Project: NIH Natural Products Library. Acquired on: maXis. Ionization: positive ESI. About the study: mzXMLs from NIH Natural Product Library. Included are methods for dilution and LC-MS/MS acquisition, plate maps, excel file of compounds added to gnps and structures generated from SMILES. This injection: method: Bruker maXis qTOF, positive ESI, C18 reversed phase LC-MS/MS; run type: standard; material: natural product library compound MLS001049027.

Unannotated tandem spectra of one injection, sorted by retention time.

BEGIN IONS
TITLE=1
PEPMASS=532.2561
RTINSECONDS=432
106.0052 56
119.0579 51
143.0123 100
147.0065 62
283.2750 59
328.8201 58
341.0985 56
343.2707 62
385.1754 53
530.3265 51
END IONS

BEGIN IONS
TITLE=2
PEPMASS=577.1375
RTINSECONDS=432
168.9386 46
218.1255 47
240.9552 94
293.1816 48
318.2703 47
408.1355 57
409.1521 66
457.1808 41
479.1589 41
575.3961 100
END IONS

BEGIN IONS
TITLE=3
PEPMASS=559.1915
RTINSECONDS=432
125.0603 100
145.1855 82
184.8923 92
331.1701 88
379.8660 92
405.7185 94
421.2300 75
504.8408 67
556.3506 82
557.4202 73
END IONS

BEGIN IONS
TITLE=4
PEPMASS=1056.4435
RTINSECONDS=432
537.3939 100
538.3976 98
539.3953 41
540.3958 10
END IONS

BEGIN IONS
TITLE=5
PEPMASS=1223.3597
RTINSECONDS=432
173.0849 30
240.9607 27
389.8141 27
409.1399 68
537.3892 37
538.3972 54
577.3318 100
579.3313 92
709.3879 62
711.3807 32
END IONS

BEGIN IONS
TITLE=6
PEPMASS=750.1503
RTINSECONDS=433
288.8292 17
413.3186 14
654.3123 15
693.3483 19
695.3499 14
709.3843 100
710.3806 73
711.0601 13
711.3793 53
712.3748 29
END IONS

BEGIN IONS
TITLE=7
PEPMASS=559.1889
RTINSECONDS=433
212.1733 73
226.9520 66
241.0464 82
244.9742 79
281.0152 57
349.0250 98
377.2329 70
502.3800 68
516.3538 100
557.4404 68
END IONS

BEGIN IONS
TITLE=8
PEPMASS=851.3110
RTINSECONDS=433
130.9938 13
144.0248 13
156.9620 15
226.9520 14
248.8898 14
404.2487 14
537.3884 100
538.3903 58
539.3997 27
541.4114 12
END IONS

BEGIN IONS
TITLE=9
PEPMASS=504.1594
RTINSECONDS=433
184.8897 41
197.0782 40
216.1080 44
236.1278 41
253.1499 53
372.1707 36
501.3769 100
502.3220 46
502.3532 41
502.3830 35
END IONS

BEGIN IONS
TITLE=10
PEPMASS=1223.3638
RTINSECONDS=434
337.1002 14
409.1385 14
411.1409 14
537.3855 27
577.3326 100
578.3419 22
579.3307 47
580.3476 21
709.3687 19
711.3719 14
END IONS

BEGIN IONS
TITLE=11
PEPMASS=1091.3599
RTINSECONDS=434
240.9624 58
375.7076 27
409.1069 33
409.1466 45
411.1499 36
575.4419 43
577.3289 100
578.3215 32
579.3416 64
580.3398 34
END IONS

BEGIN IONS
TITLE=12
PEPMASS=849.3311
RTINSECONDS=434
136.9714 4
292.1360 5
335.2213 6
459.2721 5
481.7715 4
537.3920 100
538.3939 51
539.4006 12
599.5090 4
END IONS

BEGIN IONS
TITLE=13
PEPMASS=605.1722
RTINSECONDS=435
185.0951 20
269.8641 21
282.2683 25
492.8782 22
537.3897 100
538.3826 34
539.3835 24
570.3607 23
579.0203 26
603.3983 27
END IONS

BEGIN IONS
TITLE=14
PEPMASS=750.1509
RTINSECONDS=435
161.1384 13
173.1370 12
502.4327 13
653.3021 11
693.3529 11
695.3563 13
709.3748 100
710.3698 38
711.3710 30
712.4081 14
END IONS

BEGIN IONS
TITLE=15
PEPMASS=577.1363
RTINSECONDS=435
170.9302 41
240.9588 100
242.9515 36
261.1119 43
266.1400 45
317.0958 49
409.1433 37
495.3203 46
530.7064 38
574.3126 73
END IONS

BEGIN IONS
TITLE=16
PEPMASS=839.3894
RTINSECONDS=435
184.8881 27
270.2762 23
277.0055 21
325.2723 38
325.2932 31
350.9345 20
460.2878 17
463.2087 18
537.3975 100
837.5588 85
END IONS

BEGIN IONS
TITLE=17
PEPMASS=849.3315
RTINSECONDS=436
129.9882 8
158.9627 8
226.9484 8
343.1851 8
445.7537 8
537.3903 100
538.3951 66
539.3944 26
765.4227 8
780.5008 8
END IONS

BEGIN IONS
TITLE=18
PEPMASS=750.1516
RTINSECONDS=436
286.1086 13
331.1440 17
387.2083 22
487.3656 13
639.3080 12
695.3484 38
709.3788 100
710.3782 55
711.3713 42
712.3895 13
END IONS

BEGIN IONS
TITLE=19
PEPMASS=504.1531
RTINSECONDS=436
145.9848 68
163.1123 56
209.0994 56
231.1200 67
236.1259 70
332.1733 56
393.2156 64
444.3185 100
483.7256 58
501.3656 61
END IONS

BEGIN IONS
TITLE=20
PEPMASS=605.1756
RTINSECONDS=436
216.9655 13
306.8521 14
354.2116 12
363.2622 13
369.2268 15
399.1896 15
537.3958 100
538.3878 39
603.4166 21
603.5109 15
END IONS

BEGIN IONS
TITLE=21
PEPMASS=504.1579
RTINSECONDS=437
121.0664 47
123.1159 49
145.0991 54
148.9749 52
177.1248 50
252.1216 64
299.0034 48
444.2917 66
501.3711 100
502.3708 48
END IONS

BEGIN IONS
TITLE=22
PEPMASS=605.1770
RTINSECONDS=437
133.0840 34
151.0199 26
223.1455 26
299.0723 26
336.8004 26
409.3062 36
537.3958 100
538.3880 44
539.4105 28
543.3903 32
END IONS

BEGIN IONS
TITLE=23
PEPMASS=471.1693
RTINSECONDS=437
116.0584 68
125.1003 73
133.0886 93
163.9448 73
172.1158 100
184.8841 75
240.2250 71
325.1850 71
466.9347 75
469.3677 89
END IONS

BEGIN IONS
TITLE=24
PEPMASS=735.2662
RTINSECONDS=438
133.0863 96
163.9372 74
264.8690 79
306.1314 92
399.3870 100
538.3933 79
562.8475 74
650.4688 75
698.5057 89
699.0371 89
END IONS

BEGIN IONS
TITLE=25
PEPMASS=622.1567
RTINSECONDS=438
168.9414 38
184.8950 41
240.9640 100
242.8325 40
242.9599 79
325.1993 40
534.2339 39
537.3895 54
579.3350 50
619.4223 56
END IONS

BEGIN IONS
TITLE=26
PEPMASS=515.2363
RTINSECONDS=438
105.0019 22
107.9671 10
115.0229 36
120.9614 10
133.0300 10
134.0341 20
143.0174 100
144.0171 13
161.0234 12
229.9815 10
END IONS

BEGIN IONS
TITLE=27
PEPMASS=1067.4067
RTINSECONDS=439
421.8228 13
483.9810 16
537.3967 29
538.3974 27
551.4086 29
553.2568 67
553.3660 100
554.3667 38
555.3670 31
556.4000 13
END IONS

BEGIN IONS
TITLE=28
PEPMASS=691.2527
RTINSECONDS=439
178.0426 63
196.9330 68
211.9821 74
277.1452 89
606.3979 75
606.4549 100
622.1758 66
629.4049 71
638.8069 74
689.5325 71
END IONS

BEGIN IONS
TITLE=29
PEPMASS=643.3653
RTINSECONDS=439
121.0119 34
153.0039 28
171.0190 40
190.1579 21
206.9786 21
255.2348 28
391.3065 26
537.3818 28
640.4333 22
641.4385 100
END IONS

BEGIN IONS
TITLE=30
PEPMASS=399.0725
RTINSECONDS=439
105.0647 8
135.9348 26
144.9890 45
188.1215 34
244.8467 19
251.1621 29
273.8846 5
283.2606 100
311.3002 40
388.2598 39
END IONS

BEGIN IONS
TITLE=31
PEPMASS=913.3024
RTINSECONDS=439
142.8806 18
226.9533 20
264.9762 17
265.9620 17
303.8621 20
312.8616 21
399.1233 17
399.2120 100
537.4030 30
711.2462 17
END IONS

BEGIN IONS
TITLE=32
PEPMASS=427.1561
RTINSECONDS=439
105.0301 100
149.1305 100
165.0912 84
178.8775 84
197.1174 93
220.8768 69
223.1628 71
311.2862 82
356.0655 78
369.0559 73
END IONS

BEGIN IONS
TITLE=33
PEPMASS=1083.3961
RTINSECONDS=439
175.0386 24
226.9506 19
414.9186 18
505.3153 20
537.3930 100
538.4077 36
538.7522 18
539.3865 24
565.0980 19
1081.7737 18
END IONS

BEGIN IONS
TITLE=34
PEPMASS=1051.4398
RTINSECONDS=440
537.3941 100
538.3967 30
539.3951 10
END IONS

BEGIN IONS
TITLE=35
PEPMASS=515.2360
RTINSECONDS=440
97.9866 10
105.0021 17
115.0218 47
116.0219 16
135.0264 10
143.0173 100
144.0169 20
161.0253 15
217.0888 12
481.0552 11
END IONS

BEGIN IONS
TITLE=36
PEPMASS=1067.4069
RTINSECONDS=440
537.3958 92
538.3901 59
551.4093 44
552.4188 46
553.2546 64
553.3657 100
554.2582 31
554.3710 44
555.2696 31
555.3588 50
END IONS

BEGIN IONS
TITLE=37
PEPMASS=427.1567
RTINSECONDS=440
149.0427 100
165.0934 87
184.8920 98
223.7697 30
226.0470 60
264.8460 79
283.9215 11
309.2802 89
311.3037 77
327.2227 77
END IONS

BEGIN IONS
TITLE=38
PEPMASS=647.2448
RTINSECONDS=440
137.0035 75
138.9890 90
155.0179 98
538.9173 75
559.4336 78
561.3977 100
561.4375 95
606.3849 86
643.9012 78
644.4771 78
END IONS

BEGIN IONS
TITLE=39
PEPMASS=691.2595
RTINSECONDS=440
130.9685 59
136.0088 64
173.0794 64
178.1511 61
253.8878 65
265.9646 74
338.8925 73
353.7588 61
537.3969 100
626.3510 68
END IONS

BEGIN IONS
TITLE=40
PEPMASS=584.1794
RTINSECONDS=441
184.8893 66
243.9531 75
246.9215 78
317.1751 66
327.1436 73
421.2375 100
422.2503 72
471.3225 64
537.2737 81
581.3764 81
END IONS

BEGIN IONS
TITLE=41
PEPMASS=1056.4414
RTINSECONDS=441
537.3921 100
538.3985 87
539.3953 40
540.3951 12
END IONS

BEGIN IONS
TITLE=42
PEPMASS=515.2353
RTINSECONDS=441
105.0016 39
115.0218 20
133.0317 20
133.0655 15
143.0166 100
144.0213 22
329.2054 14
378.2147 13
412.4322 16
456.2996 22
END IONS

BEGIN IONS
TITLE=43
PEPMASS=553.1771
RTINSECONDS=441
175.9531 53
177.1060 37
285.0090 43
394.1834 42
419.1935 42
447.8743 45
550.6276 40
550.6395 46
551.3574 100
551.6133 52
END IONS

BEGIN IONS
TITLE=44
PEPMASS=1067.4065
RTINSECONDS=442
226.9516 18
384.9171 13
537.3918 100
538.3851 26
551.4059 16
553.2615 43
553.3676 49
554.2663 35
554.3608 17
554.3704 19
END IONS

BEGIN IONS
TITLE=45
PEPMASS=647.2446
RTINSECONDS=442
121.0109 82
133.0701 84
224.8785 87
308.8812 87
361.2245 100
391.2983 82
421.2212 98
565.5462 87
581.2731 78
645.3210 87
END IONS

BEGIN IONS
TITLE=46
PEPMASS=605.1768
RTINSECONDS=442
116.9283 17
160.1217 21
192.0243 27
283.1138 19
284.9620 18
537.3885 53
538.3886 30
539.3859 19
603.1349 18
603.4417 100
END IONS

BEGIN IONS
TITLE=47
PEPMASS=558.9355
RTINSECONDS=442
142.9374 66
184.8812 63
252.8740 89
281.2917 79
285.8362 79
312.3046 77
460.5267 68
481.2822 73
525.2733 74
530.0416 100
END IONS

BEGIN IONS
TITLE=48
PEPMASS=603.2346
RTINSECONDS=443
246.1517 27
247.1532 43
274.1544 30
275.1407 27
288.1326 32
394.3143 27
537.3939 100
538.3921 34
542.3282 63
600.2845 29
END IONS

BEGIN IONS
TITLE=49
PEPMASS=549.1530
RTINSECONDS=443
184.8814 61
228.1618 69
273.1766 61
307.0026 65
346.1602 69
407.1588 61
470.0880 65
489.3056 100
518.8619 82
547.3813 62
END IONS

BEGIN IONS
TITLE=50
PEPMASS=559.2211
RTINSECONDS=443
263.2357 91
266.0655 95
289.1470 82
301.2200 91
330.0698 84
459.1914 98
460.3180 98
488.4040 100
556.3268 93
557.3459 76
END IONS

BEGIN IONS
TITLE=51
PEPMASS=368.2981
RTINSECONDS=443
113.9731 72
145.0487 100
184.8949 87
200.2254 91
221.9812 98
252.9692 91
256.0013 87
325.7271 81
360.6540 89
365.8018 72
END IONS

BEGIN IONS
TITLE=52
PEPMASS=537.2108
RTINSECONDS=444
101.0442 41
162.9855 43
183.0916 39
184.8922 38
282.9099 38
315.0049 37
319.9412 36
366.3496 46
369.1961 100
500.3297 49
END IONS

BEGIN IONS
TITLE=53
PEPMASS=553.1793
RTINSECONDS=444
132.0871 42
133.0863 46
161.1360 43
258.1393 41
336.1870 40
379.2067 37
518.8256 39
550.3344 45
550.3671 63
550.6332 100
END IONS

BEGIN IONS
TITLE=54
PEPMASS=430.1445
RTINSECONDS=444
137.0997 26
167.0377 25
194.0721 27
220.9742 24
311.2907 35
317.7843 33
318.1667 100
375.2253 23
428.3038 40
428.3409 29
END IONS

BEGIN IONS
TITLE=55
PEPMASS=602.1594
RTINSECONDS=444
245.9157 27
246.1548 30
274.1455 28
348.2147 25
430.2232 39
537.3927 100
538.3920 27
542.3275 50
542.3562 25
543.3638 37
END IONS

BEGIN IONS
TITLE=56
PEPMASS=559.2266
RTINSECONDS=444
175.1269 35
184.8895 27
199.1679 27
281.2953 29
301.2116 100
302.2134 58
330.0554 32
335.2206 27
446.1075 36
473.3257 32
END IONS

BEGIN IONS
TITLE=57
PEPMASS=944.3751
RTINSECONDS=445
201.8734 21
301.2152 29
385.1831 18
428.3055 19
430.2884 100
431.2935 54
448.1823 21
537.3910 93
538.3892 36
621.3760 19
END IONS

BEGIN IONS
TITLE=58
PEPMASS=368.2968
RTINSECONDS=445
158.1886 62
191.1717 68
259.2084 54
262.0842 62
301.0719 52
301.1962 52
301.3033 50
311.8479 100
324.3206 46
325.3249 60
END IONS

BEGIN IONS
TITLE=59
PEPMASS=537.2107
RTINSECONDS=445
160.0465 30
184.8815 29
211.8660 31
293.0726 30
369.2060 100
383.3807 31
405.8388 30
429.2990 32
504.9213 29
534.3516 31
END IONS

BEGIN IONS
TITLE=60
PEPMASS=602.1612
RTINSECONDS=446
121.0270 32
138.1832 34
174.0944 33
201.0938 32
211.0991 42
245.1549 35
247.1346 35
359.9742 33
532.2992 34
537.3926 100
END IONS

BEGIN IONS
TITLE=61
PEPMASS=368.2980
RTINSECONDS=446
142.1606 47
160.1925 68
183.0378 83
301.2170 75
305.9296 59
311.2929 64
324.3236 57
326.3310 100
364.7668 85
366.2888 62
END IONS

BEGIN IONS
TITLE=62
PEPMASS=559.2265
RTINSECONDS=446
98.1367 65
102.9497 52
185.0818 57
197.0195 55
301.2126 74
301.2481 58
302.2100 100
307.9136 60
473.3605 75
504.3714 57
END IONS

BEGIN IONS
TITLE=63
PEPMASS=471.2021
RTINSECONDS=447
117.0748 89
172.1111 96
181.0155 100
236.0419 96
306.1173 63
341.3152 91
350.3570 68
397.1370 79
456.3552 77
466.9861 75
END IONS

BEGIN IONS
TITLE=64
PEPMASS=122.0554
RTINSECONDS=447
106.0662 100
106.1404 11
107.0739 61
END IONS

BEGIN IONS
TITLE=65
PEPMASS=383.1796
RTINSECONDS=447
182.8976 70
200.8595 96
214.2597 81
232.9485 79
272.8805 85
299.1754 74
327.2409 83
339.1822 70
354.2271 77
363.3651 100
END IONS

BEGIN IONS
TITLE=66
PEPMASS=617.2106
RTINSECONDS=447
133.8749 45
139.1841 64
267.0890 48
301.1956 46
305.2961 49
349.6607 51
411.1563 45
577.3218 100
577.3519 53
579.3306 74
END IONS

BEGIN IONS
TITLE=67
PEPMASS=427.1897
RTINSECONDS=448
184.8840 54
188.9902 50
206.7951 44
237.1470 72
272.1117 35
301.2962 87
311.2856 100
359.2416 65
423.0002 63
425.3489 63
END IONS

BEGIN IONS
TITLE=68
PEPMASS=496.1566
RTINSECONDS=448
125.0246 35
158.9655 100
172.1173 64
175.1041 41
197.0919 59
254.0656 43
265.0730 57
488.3246 46
493.2452 33
493.3093 42
END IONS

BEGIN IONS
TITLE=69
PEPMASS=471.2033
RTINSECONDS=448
116.0553 47
117.0661 44
172.1159 100
175.1462 62
177.1114 63
245.1265 54
362.1937 51
374.2849 71
468.2296 43
468.3158 47
END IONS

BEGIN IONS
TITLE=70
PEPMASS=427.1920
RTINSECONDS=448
123.0783 75
148.0870 69
158.9554 71
184.9083 95
201.0428 69
282.2272 89
289.0114 91
310.2891 91
311.3020 100
399.8225 76
END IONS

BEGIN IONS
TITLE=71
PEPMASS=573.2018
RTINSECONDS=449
128.9538 58
153.0197 59
176.0746 51
247.2531 53
311.2961 100
437.2482 55
482.7418 63
540.3508 57
541.2578 52
570.3036 69
END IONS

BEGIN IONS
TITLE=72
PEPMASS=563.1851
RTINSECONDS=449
128.9493 47
158.9654 44
225.8975 36
226.9517 42
243.9066 36
334.0990 42
403.2004 41
406.2354 52
447.2892 45
561.3863 100
END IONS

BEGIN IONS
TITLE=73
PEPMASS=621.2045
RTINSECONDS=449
155.0749 69
183.9407 60
197.9450 58
283.0335 58
537.3957 72
543.3481 58
577.3364 99
579.3522 75
619.4011 100
619.4353 69
END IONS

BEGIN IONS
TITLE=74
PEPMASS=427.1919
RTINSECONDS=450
133.8866 51
158.9678 44
160.9870 45
162.9450 48
185.9873 53
289.2047 52
311.2333 58
311.3036 100
312.2981 66
324.3279 47
END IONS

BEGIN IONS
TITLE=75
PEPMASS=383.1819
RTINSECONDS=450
136.8412 63
140.9979 56
147.1103 69
150.0408 63
153.0224 89
163.0669 100
253.8248 63
284.1366 72
326.2088 65
366.8414 61
END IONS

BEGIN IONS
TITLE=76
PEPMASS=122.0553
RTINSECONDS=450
105.0606 39
106.0675 100
107.0758 83
END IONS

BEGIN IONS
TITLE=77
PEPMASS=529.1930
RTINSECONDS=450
105.0014 70
111.0473 64
140.1484 100
184.9167 73
185.8869 74
209.0165 74
263.2295 66
483.3417 66
493.5464 66
526.4152 64
END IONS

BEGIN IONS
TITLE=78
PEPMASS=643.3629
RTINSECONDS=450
121.0109 100
130.1592 37
137.0112 41
138.0081 40
153.0101 37
157.0144 42
159.0786 39
283.2617 46
373.2734 42
391.3007 58
END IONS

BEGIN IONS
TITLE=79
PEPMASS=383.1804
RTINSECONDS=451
104.9913 75
140.9885 59
185.8952 82
290.1805 44
302.7945 50
310.3248 63
324.3174 100
352.1518 66
366.2136 49
381.2602 50
END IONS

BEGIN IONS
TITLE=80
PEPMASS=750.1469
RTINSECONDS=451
654.3281 11
693.3451 18
694.3450 17
695.3470 12
696.3563 13
709.3744 100
710.3798 56
711.3757 62
711.4542 12
712.3806 26
END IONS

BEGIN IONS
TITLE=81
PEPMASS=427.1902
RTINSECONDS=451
177.0747 33
184.8925 67
203.0688 100
203.1369 29
255.0886 58
284.7713 54
311.2886 75
386.3602 60
424.7096 60
425.2936 77
END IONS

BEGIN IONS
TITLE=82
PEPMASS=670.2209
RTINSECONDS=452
184.8844 51
267.0147 56
283.2585 47
284.2643 55
311.3019 100
312.2983 49
537.4142 67
563.3773 59
626.3579 47
668.0946 53
END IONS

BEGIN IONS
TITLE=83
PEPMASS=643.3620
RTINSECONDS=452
121.0150 100
130.1615 31
162.0520 29
171.0123 48
176.0671 29
184.8979 36
283.2705 43
391.3077 42
641.4297 33
641.4673 41
END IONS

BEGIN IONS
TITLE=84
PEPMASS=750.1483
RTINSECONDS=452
447.1540 10
631.4285 11
654.3282 10
693.3450 32
695.3557 10
709.3757 100
710.3784 50
711.3810 46
712.3813 22
712.4479 13
END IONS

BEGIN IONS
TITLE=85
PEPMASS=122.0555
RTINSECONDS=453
106.0652 100
106.0832 44
107.0736 80
END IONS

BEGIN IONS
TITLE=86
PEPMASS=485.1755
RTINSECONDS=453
97.0984 77
163.1230 98
363.3127 63
429.3118 62
439.3368 67
446.0746 92
459.5248 100
482.4587 63
483.3640 94
483.4865 67
END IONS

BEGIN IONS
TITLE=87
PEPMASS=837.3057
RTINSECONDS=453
194.0391 80
216.9252 55
319.2159 65
329.0876 62
357.1480 66
368.8152 58
371.1619 100
425.1240 61
482.9003 62
551.9051 63
END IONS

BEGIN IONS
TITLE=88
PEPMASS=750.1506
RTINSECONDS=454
387.2137 7
653.2974 10
653.3276 7
693.3463 21
694.3562 17
695.3544 37
709.3764 100
710.3838 50
711.3773 63
712.3795 21
END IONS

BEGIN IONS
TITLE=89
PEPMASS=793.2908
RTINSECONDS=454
164.9174 84
220.8827 89
227.0810 88
231.0784 89
373.1275 100
420.8831 88
464.2211 93
537.3876 100
756.4595 86
791.7808 91
END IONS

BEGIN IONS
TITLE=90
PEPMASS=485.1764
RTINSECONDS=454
136.1159 75
162.0672 82
173.1086 93
226.1882 82
227.2160 91
229.9241 74
236.9758 77
304.3757 86
462.9826 100
482.3623 86
END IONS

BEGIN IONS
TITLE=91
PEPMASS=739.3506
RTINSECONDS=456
158.9504 9
239.0634 11
380.7118 9
381.2988 100
382.3004 32
383.3073 20
384.3046 9
385.2208 16
399.1187 10
737.5078 22
END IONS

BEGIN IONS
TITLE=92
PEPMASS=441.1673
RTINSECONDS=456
109.0699 77
151.0028 57
242.0360 47
257.1585 100
291.2422 28
295.7257 26
400.2009 43
438.2395 70
438.3354 77
439.2401 77
END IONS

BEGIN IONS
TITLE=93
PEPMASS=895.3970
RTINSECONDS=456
231.0962 5
265.9486 5
323.1566 5
381.2840 5
384.2071 5
475.1328 6
537.3922 100
538.3970 38
539.3952 14
612.2119 5
END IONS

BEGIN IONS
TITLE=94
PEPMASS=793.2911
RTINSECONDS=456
166.0590 83
204.0652 96
210.1688 83
265.9713 83
321.8735 87
324.0266 80
388.8360 100
484.3088 93
673.3458 85
709.3909 81
END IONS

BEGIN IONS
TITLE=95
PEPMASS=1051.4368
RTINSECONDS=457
537.3926 100
538.3937 38
539.3950 14
END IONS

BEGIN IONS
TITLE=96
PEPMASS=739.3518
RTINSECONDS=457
131.9521 18
158.9655 18
226.9547 45
292.3640 18
345.1941 19
381.1622 17
381.2950 100
385.1810 17
446.1913 17
737.4884 31
END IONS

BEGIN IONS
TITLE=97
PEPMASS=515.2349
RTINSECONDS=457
115.0272 53
143.0170 100
143.0445 51
161.0234 45
172.1172 40
175.0330 44
259.2179 37
415.2665 38
469.3501 49
512.3538 41
END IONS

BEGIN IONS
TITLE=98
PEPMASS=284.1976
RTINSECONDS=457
100.0761 98
102.0930 75
116.1119 68
190.8663 47
204.8733 100
251.9729 9
256.7628 81
END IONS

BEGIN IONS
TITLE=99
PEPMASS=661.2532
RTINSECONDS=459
117.0941 100
153.0050 73
167.0170 81
171.8641 94
204.9389 79
263.9368 77
322.9168 89
369.1508 73
581.8974 79
656.9716 81
END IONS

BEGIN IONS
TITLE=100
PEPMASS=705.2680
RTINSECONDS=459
129.9683 45
131.0187 39
226.9501 100
232.8968 41
250.1596 39
283.1508 41
473.9057 39
579.8444 39
701.4856 47
703.0995 40
END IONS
